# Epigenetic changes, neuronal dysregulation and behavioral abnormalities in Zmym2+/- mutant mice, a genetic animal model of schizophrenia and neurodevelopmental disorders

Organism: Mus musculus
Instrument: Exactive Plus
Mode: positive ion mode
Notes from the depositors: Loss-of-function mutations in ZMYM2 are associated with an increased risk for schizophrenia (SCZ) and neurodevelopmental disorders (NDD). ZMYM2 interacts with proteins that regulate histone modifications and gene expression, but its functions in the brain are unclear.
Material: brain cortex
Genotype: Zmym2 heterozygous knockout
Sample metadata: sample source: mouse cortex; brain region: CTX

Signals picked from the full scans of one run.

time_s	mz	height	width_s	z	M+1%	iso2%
816	296.921	1.2e5	65	-	-	-
817	936.896	1.0e5	8	1	74	-
818	941.851	8.1e4	7	-	-	-
819	346.964	2.1e5	91	-	-	-
821	245.051	8.4e4	190	-	-	-
821	362.927	7.1e4	47	-	-	-
821	278.976	1.6e5	87	-	-	-
821	220.166	8.4e4	91	-	-	-
821	304.059	7.6e4	163	-	-	-
822	365.277	9.5e4	132	-	-	-
822	378.924	8.3e4	60	-	-	-
822	360.980	8.0e4	63	-	-	-
822	234.950	3.7e5	110	-	-	-
823	220.934	1.2e5	114	-	-	-
825	315.004	2.7e5	174	-	-	-
825	228.933	1.1e5	84	-	-	-
825	298.042	9.8e4	72	-	-	-
826	264.960	1.4e5	109	-	-	-
841	331.994	1.0e5	23	-	-	-
851	357.147	7.9e4	12	-	-	-
852	362.899	1.0e5	11	-	-	-
852	277.922	9.5e4	12	-	-	-
853	444.405	7.3e4	34	-	-	-
853	327.290	8.8e4	266	-	-	-
854	349.181	9.0e4	14	-	-	-
855	311.126	1.2e5	16	-	-	-
855	407.313	7.2e4	19	-	-	-
855	371.162	7.2e4	12	-	-	-
856	280.103	1.9e5	11	-	-	-
856	356.883	1.3e5	9	-	-	-
856	335.165	1.1e5	13	-	-	-
856	285.058	9.9e4	8	-	-	-
856	358.241	7.6e4	13	-	-	-
858	460.294	8.5e4	16	-	-	-
859	380.337	8.2e4	14	-	-	-
859	344.226	1.6e5	17	1	24	-
860	330.210	1.3e5	15	-	-	-
860	424.363	1.1e5	16	-	-	-
861	468.390	9.1e4	13	-	-	-
862	231.908	1.4e5	6	-	-	-
862	263.934	9.8e4	6	-	-	-
862	245.924	1.1e5	7	-	-	-
862	643.528	1.1e5	5	1	40	-
862	299.895	7.3e4	7	-	-	-
862	375.881	8.4e4	6	-	-	-
863	665.512	7.8e4	6	-	-	-
863	313.911	8.7e4	10	-	-	-
863	312.058	2.5e5	10	-	-	-
863	258.944	1.5e5	6	-	-	-
863	272.960	1.2e5	7	-	-	-
864	246.944	2.3e5	6	-	-	-
864	260.960	3.1e5	6	1	6	-
864	282.905	1.7e5	7	-	-	-
864	274.975	1.5e5	6	-	-	-
864	256.965	1.4e5	6	-	-	-
864	412.863	9.0e4	5	-	-	-
864	402.918	8.8e4	6	-	-	-
864	242.949	6.8e5	6	1	6	-
864	358.891	3.6e5	6	1	7	-
864	296.921	3.2e5	7	-	-	-
864	372.907	2.8e5	6	1	9	-
864	426.879	1.4e5	6	-	-	-
864	388.902	7.4e4	6	-	-	-
864	344.876	2.2e5	5	1	6	-
864	298.042	2.1e5	10	-	-	-
864	310.936	2.0e5	7	-	-	-
864	474.834	9.3e4	5	-	-	-
864	246.906	8.2e4	7	-	-	-
865	488.849	1.6e5	5	1	10	-
865	440.895	1.2e5	6	-	-	-
865	386.923	1.3e5	5	-	-	-
865	502.865	1.2e5	5	1	14	-
866	252.045	2.5e5	14	1	12	-
866	278.233	1.3e5	36	-	-	-
867	246.206	7.8e4	31	-	-	-
868	837.548	9.9e4	10	1	33	11
869	836.544	1.9e5	10	-	-	-
